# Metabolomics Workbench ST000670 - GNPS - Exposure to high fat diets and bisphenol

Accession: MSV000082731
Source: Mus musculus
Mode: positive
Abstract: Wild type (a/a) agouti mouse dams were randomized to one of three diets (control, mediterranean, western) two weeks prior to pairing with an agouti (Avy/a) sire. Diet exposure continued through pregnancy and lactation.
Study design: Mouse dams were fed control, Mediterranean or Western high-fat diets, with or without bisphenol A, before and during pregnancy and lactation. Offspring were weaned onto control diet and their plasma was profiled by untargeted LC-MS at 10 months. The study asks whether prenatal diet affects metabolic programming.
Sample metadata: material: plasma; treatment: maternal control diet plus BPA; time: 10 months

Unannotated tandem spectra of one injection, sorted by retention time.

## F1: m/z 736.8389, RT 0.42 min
strong (>30%): 218.9423 292.8744 294.8722 300.9476 316.9213 456.8788 472.8559 546.9547 554.8563 556.8582 636.8621 734.8449 736.8340
medium (5-30%): 710.9581

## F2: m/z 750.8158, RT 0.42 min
strong (>30%): 136.9388 218.9438 292.8768 294.8735 316.9203 472.8563 480.9207 554.8571 556.8582 570.8301 578.8973 652.8378 736.8323 750.8118

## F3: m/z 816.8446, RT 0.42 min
strong (>30%): 292.8746 316.9180 318.9194 482.9257 564.9244 580.9041 596.8724 760.8826 816.8456
medium (5-30%): 300.9442 456.8854 480.9239 496.8933 554.8549

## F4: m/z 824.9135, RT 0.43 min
strong (>30%): 300.9453 316.9200 480.9258 562.9319 644.9287 726.9394 816.8450 824.9128
medium (5-30%): 218.9428 292.8754 464.9549 546.9581 578.9016 760.8712

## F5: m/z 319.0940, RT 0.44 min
strong (>30%): 136.9395 138.9377 218.9421 319.0946
medium (5-30%): 220.9416 236.9147 300.9449
weak (<5%): 94.9317 150.9744 176.9296 180.9819 198.9855 202.9682 241.0074

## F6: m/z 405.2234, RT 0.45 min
strong (>30%): 319.0943 405.2234
medium (5-30%): 138.9384 218.9441 220.9495 300.9438 318.9216 360.9608

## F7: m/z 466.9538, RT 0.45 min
strong (>30%): 319.0915 405.2235
medium (5-30%): 138.9371 144.9260 302.9402 319.1869 324.9048 388.1920 394.0873 405.1919 406.9117 406.9591 428.9772 450.1542

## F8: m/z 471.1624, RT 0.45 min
strong (>30%): 405.2247 467.1454 471.1636
medium (5-30%): 144.9223 160.9004 300.9549 302.9447 319.0919 324.9074 394.0916 405.1849 406.9620 450.1542 467.2680

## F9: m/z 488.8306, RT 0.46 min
strong (>30%): 218.9463 300.9461 316.9209 428.9366 471.1635 480.9286
medium (5-30%): 136.9400 292.8793 398.9271 467.1537 471.1425 471.2319 481.1706 481.2244

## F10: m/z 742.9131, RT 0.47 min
strong (>30%): 595.3461
medium (5-30%): 218.9456 234.9188 316.9193 332.8956 398.9242 406.9397 562.9296 594.3238 594.3719 595.0535 595.2236 595.2566 595.2975

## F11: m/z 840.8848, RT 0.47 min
strong (>30%): 425.1440 427.1369 453.1761 454.1657 455.1650 595.2549 595.3383 743.3986
medium (5-30%): 595.3140 595.3708 742.4321 743.2905 743.4194 743.4483

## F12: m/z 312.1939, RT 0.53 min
strong (>30%): 312.1957
medium (5-30%): 119.0853 149.0233 252.1349 252.1904
weak (<5%): 271.1411

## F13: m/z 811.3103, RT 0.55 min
strong (>30%): 425.1354 521.3086
medium (5-30%): 437.1939 453.1656 469.1647 811.3129
weak (<5%): 521.2674

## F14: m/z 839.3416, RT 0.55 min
strong (>30%): 453.1683
medium (5-30%): 425.1370 839.3412

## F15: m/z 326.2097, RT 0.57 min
strong (>30%): 228.1961 326.2090
medium (5-30%): 151.1479 175.1464 193.1588 308.2201 309.2542
weak (<5%): 133.1005 151.1106 175.1692 229.1797 309.1351 309.2232

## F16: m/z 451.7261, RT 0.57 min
strong (>30%): 119.0854 135.0798 415.2135
medium (5-30%): 133.0641 281.1376
weak (<5%): 117.0698 129.0533

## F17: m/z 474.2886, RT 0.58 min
strong (>30%): 59.0617 119.0857 415.2106 455.1674 457.1718
medium (5-30%): 60.0646 60.0826 135.0786 471.7479
weak (<5%): 88.1097

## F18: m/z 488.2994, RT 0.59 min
strong (>30%): 455.1668 473.2617 474.2765 488.2985
medium (5-30%): 74.0974 415.2105 457.1748

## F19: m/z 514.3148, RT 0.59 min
strong (>30%): 474.2782 514.3159
medium (5-30%): 100.1121 119.0839 415.2130 454.1755 455.1654 457.1578 457.1807 473.2667 488.3022
weak (<5%): 135.0796 281.1294 488.3422

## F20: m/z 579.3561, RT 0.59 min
strong (>30%): 514.3146 579.3488
medium (5-30%): 415.2068 454.1695 473.2693 474.2735 475.1477 488.3057 514.1872
weak (<5%): 455.1652 457.1884 514.1182 514.1647 519.1810

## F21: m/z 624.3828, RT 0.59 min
strong (>30%): 579.3511
medium (5-30%): 119.0851 453.1637 475.1469 514.1797 514.3181 624.3897
weak (<5%): 210.1638 453.1761 455.1825 474.2740

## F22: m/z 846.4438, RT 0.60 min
strong (>30%): 415.2104 432.2369
medium (5-30%): 119.0855 281.1384 846.4409
weak (<5%): 135.0800

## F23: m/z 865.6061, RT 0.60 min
strong (>30%): 415.2109
medium (5-30%): 119.0857 281.1380 432.2379
weak (<5%): 135.0799

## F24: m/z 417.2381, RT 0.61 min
strong (>30%): 119.0850 120.0881
medium (5-30%): 121.0909 135.0800 136.0826
weak (<5%): 117.0708 399.2024

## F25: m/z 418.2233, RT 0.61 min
strong (>30%): 119.0846 416.2140
medium (5-30%): 120.0891 121.0909 135.0771 136.0847 418.2172

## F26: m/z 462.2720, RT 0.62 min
strong (>30%): 415.2116 460.2686
medium (5-30%): 119.0848 120.0893 135.0793 281.1385 417.2180 462.2759

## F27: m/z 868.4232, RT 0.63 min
strong (>30%): 453.1655 454.1699

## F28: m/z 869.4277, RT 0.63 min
strong (>30%): 453.1673 454.1713 455.1685

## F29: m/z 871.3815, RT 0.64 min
strong (>30%): 453.1677 454.1713 455.1696 456.1711
medium (5-30%): 457.1729 871.3791

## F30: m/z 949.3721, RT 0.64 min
strong (>30%): 453.1673 455.1685 456.1702 457.1718
medium (5-30%): 454.1690 535.1698 871.3774 871.5435 889.3591 949.3727

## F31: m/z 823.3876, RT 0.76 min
strong (>30%): 437.1940 823.3799
medium (5-30%): 409.1742 415.2115
weak (<5%): 119.0858 135.0803

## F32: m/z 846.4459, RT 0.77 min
strong (>30%): 415.2112
medium (5-30%): 119.0857 281.1385 432.2385 846.4434

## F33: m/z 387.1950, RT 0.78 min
strong (>30%): 175.0146 331.1296 370.1855 387.1930
medium (5-30%): 231.0769 275.0674 313.1195 314.1216

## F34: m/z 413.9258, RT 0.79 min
strong (>30%): 119.0847 263.1256 397.2022 397.2340
medium (5-30%): 133.0655 135.0788 199.1106 313.1190 355.2127 369.1821 387.1841
weak (<5%): 83.0458 257.0589 261.1143

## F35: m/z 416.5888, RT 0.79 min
strong (>30%): 119.0856 120.0888
medium (5-30%): 135.0797 136.0829
weak (<5%): 107.0855

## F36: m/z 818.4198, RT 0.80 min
strong (>30%): 387.1922 415.2104 417.2163
medium (5-30%): 119.0852 331.1292 404.2173 432.2385 818.4211
weak (<5%): 416.2154

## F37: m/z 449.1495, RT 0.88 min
strong (>30%): 337.0226 393.0851 449.1486
medium (5-30%): 260.9897 427.1425 427.2348
weak (<5%): 147.1162 391.1671 410.3205 432.2229

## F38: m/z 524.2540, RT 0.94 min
strong (>30%): 451.1637
medium (5-30%): 331.1311 377.0914 387.1922 395.1017 433.1539 507.2277 514.3127 514.3929

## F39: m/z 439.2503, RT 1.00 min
strong (>30%): 423.1555
medium (5-30%): 119.0856 261.1117 350.0976 439.2472
weak (<5%): 133.0647 423.2049

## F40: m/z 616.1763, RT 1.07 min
strong (>30%): 518.3242 616.1769
medium (5-30%): 184.0738 557.1642
weak (<5%): 459.2797 498.1457 500.3138 599.4341

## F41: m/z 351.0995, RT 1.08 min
strong (>30%): 335.1272 351.1019
medium (5-30%): 193.0623 277.0863 319.2252 321.2404 335.2051
weak (<5%): 335.2852

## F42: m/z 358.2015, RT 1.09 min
strong (>30%): 292.9840 341.0946 351.0995 358.2023
medium (5-30%): 59.0639 91.0564 149.0265 193.0644 205.0855 277.0851 313.1430 319.2237 335.1291 341.1823

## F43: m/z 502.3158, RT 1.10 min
strong (>30%): 184.0731 494.3239
medium (5-30%): 476.3159 502.3170
weak (<5%): 119.0852

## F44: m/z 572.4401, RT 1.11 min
strong (>30%): 184.0728 568.3401
medium (5-30%): 550.3284 572.4382

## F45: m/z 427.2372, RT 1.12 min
strong (>30%): 215.1425 219.1379 313.1213 386.2091 427.2388
medium (5-30%): 59.0614 173.0966 173.1310 187.1097 201.1259 257.0557 279.1621 369.1769 382.3028

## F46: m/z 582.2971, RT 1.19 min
strong (>30%): 507.2468 566.3209 582.2944
medium (5-30%): 383.2572 523.2211 558.2971
weak (<5%): 146.9809 361.2725

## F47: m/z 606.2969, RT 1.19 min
strong (>30%): 531.2466 590.3202 606.2950
medium (5-30%): 407.2534 547.2224 582.2947

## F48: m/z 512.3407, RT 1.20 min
strong (>30%): 397.2011
medium (5-30%): 133.0649 135.0799 184.0735 207.1017 263.1283
weak (<5%): 149.0948 199.1116 327.2023 494.3218

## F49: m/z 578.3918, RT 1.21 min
strong (>30%): 184.0726 520.3397 546.3447
medium (5-30%): 566.3175 578.3928

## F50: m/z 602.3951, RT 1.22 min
strong (>30%): 184.0728 544.3387
medium (5-30%): 520.3392 602.3918

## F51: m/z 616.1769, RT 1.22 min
strong (>30%): 544.3389 616.1763
medium (5-30%): 184.0731 520.3408 526.3310 557.1638 602.3326
weak (<5%): 602.3981

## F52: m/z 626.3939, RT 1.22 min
strong (>30%): 568.3403 618.3076
medium (5-30%): 184.0723 544.3430 558.2917 616.1763 618.1833 626.3972
weak (<5%): 550.3301

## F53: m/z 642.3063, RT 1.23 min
strong (>30%): 568.3391 642.3090
medium (5-30%): 184.0726 526.2606 544.3402 582.2854 616.1744 618.3059 626.3312 626.3949
weak (<5%): 343.1953 523.2133 550.3315

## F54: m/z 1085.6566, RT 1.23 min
strong (>30%): 1063.6685 1085.6531
medium (5-30%): 520.3381 544.3376
weak (<5%): 566.3204

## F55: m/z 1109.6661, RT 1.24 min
strong (>30%): 1085.6505 1109.6510
medium (5-30%): 542.3180 566.3203 1063.6621
weak (<5%): 507.2466 590.3172

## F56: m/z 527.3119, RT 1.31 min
strong (>30%): 184.0732 386.2761
medium (5-30%): 124.9996 337.2737 385.2721 502.3305 509.2868 520.3391
weak (<5%): 355.2834 443.2551

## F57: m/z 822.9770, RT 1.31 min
strong (>30%): 386.2775 527.2962
medium (5-30%): 385.2741 509.2864 558.2923
weak (<5%): 104.1062

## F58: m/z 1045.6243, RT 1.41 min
strong (>30%): 520.3397 544.3397 1039.6715 1045.6244
weak (<5%): 184.0724 526.3364

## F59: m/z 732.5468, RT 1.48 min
strong (>30%): 732.5466
medium (5-30%): 184.0723 547.3318 570.3545
weak (<5%): 89.0609 133.0854 177.1113 221.1367 552.3417 715.5190

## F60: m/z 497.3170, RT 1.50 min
strong (>30%): 184.0737
medium (5-30%): 185.0767 479.3335

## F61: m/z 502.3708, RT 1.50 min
strong (>30%): 184.0729 185.0763 361.2742 497.3422
medium (5-30%): 124.9997 313.2738 443.2743 479.3311 484.2808 485.3474
weak (<5%): 330.2783 359.2068

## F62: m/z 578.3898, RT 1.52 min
strong (>30%): 544.3401
medium (5-30%): 184.0730 518.3194 520.3390 526.3298

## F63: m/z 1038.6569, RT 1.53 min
strong (>30%): 688.5214 1038.6595
medium (5-30%): 503.3066 518.3234 1013.6638

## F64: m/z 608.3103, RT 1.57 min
strong (>30%): 600.4670
medium (5-30%): 415.2549 608.3092
weak (<5%): 518.3218

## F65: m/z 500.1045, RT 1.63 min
strong (>30%): 184.0725 185.0762 186.0772 481.3403 496.3412
medium (5-30%): 104.1066 125.0003 187.0794 313.2739 316.2867 478.3240 479.3283 497.3506 498.3464

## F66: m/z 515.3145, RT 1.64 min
strong (>30%): 327.2011 512.4144
medium (5-30%): 104.1071 478.3302 495.3917 499.3485
weak (<5%): 177.1111 313.2711 449.1993

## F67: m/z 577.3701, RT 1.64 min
strong (>30%): 184.0732 570.3550 577.3699
medium (5-30%): 552.3431

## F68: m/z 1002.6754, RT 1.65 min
strong (>30%): 496.3388 991.6716 992.6754
medium (5-30%): 497.3450 515.3131 515.8178 518.3192 762.9813 763.4821
weak (<5%): 478.3312 577.3724 926.5089

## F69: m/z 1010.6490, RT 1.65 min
strong (>30%): 515.3122 762.9805 991.6722 1002.6600 1003.1573 1010.6491
medium (5-30%): 496.3385 515.8138 518.3215 763.4828 992.6753
weak (<5%): 510.3588 534.2958 926.5278

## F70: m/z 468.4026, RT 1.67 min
strong (>30%): 283.1749
medium (5-30%): 89.0599 133.0847 177.1111 451.3629

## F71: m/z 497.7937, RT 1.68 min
strong (>30%): 184.0734 479.3325
medium (5-30%): 104.1076 105.1105 124.9997 185.0762
weak (<5%): 86.0973 314.2768 480.3348

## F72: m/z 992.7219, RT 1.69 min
strong (>30%): 496.3396 497.3436
medium (5-30%): 184.0729 478.3288 479.3323 600.4426 989.4917
weak (<5%): 599.4386

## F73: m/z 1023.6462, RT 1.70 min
strong (>30%): 496.3401 992.6762 1023.6469
medium (5-30%): 497.3426

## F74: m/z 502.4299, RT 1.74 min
strong (>30%): 443.2743
medium (5-30%): 104.1074 313.2739 361.2728 399.2489 405.3576
weak (<5%): 179.0291

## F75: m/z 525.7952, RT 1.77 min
strong (>30%): 184.0729 522.3536
medium (5-30%): 124.9992 185.0753 186.0768 339.2885 504.3433
weak (<5%): 507.3539

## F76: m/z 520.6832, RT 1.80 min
strong (>30%): 184.0726 239.1488 407.3388 424.3643
medium (5-30%): 104.1069 124.9994 133.0847 177.1110 461.2565 478.3380 485.2585 496.3390 502.3327 518.3202

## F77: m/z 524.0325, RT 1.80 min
strong (>30%): 184.0733 185.0764 506.3524
medium (5-30%): 104.1076 105.1107 124.9996 186.0773 505.3493 520.3413

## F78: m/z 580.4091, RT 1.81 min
strong (>30%): 522.3565
medium (5-30%): 184.0731 504.3439 525.3625 580.4093

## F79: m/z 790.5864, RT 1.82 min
strong (>30%): 702.5375 790.5905
medium (5-30%): 503.3061 591.3583
weak (<5%): 133.0856 177.1118

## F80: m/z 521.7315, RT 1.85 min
strong (>30%): 184.0736 504.3454
medium (5-30%): 104.1078 124.9997 510.3560
weak (<5%): 339.2903

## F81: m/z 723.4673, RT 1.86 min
strong (>30%): 560.3104 723.4666
medium (5-30%): 501.2382

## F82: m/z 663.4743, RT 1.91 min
strong (>30%): 658.5112 663.4667
medium (5-30%): 459.2808

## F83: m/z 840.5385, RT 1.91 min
strong (>30%): 663.4664 840.5422
medium (5-30%): 658.5105

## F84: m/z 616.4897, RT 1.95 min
strong (>30%): 570.4575 616.4902
medium (5-30%): 133.0855 371.2272 416.2575 417.2601 557.1625 570.3516
weak (<5%): 134.0888 177.1115 415.2551 511.2816 553.4297 599.4634

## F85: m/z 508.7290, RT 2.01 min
strong (>30%): 409.3321
medium (5-30%): 151.0747 151.0874 165.0936 177.0919 179.1061 184.0741 191.1076 215.1389 233.1582 233.1770 265.1794 271.2051 279.1909

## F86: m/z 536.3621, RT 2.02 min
strong (>30%): 473.2639 532.3373
medium (5-30%): 184.0735 327.2888 532.3851

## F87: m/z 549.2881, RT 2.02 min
strong (>30%): 184.0726
medium (5-30%): 104.1073 185.0747 489.2404 490.2410 530.3599 531.2720 531.3658 532.2744 547.6215
weak (<5%): 119.0849 124.9995

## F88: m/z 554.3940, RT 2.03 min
strong (>30%): 548.3699 549.3730
medium (5-30%): 184.0739 496.3397 531.3647 549.3158
weak (<5%): 327.2010 490.2377 548.3098

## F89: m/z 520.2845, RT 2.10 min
strong (>30%): 503.2559 503.3346
medium (5-30%): 184.0730 313.1211 447.1931 520.2846

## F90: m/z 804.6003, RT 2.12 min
strong (>30%): 589.3286 804.6068
medium (5-30%): 591.3583
weak (<5%): 133.0859 177.1124

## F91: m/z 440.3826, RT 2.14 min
strong (>30%): 239.1488 421.3513 438.3789
medium (5-30%): 133.0858 177.1128 195.1236 240.1514 241.1535 423.3570 440.3849
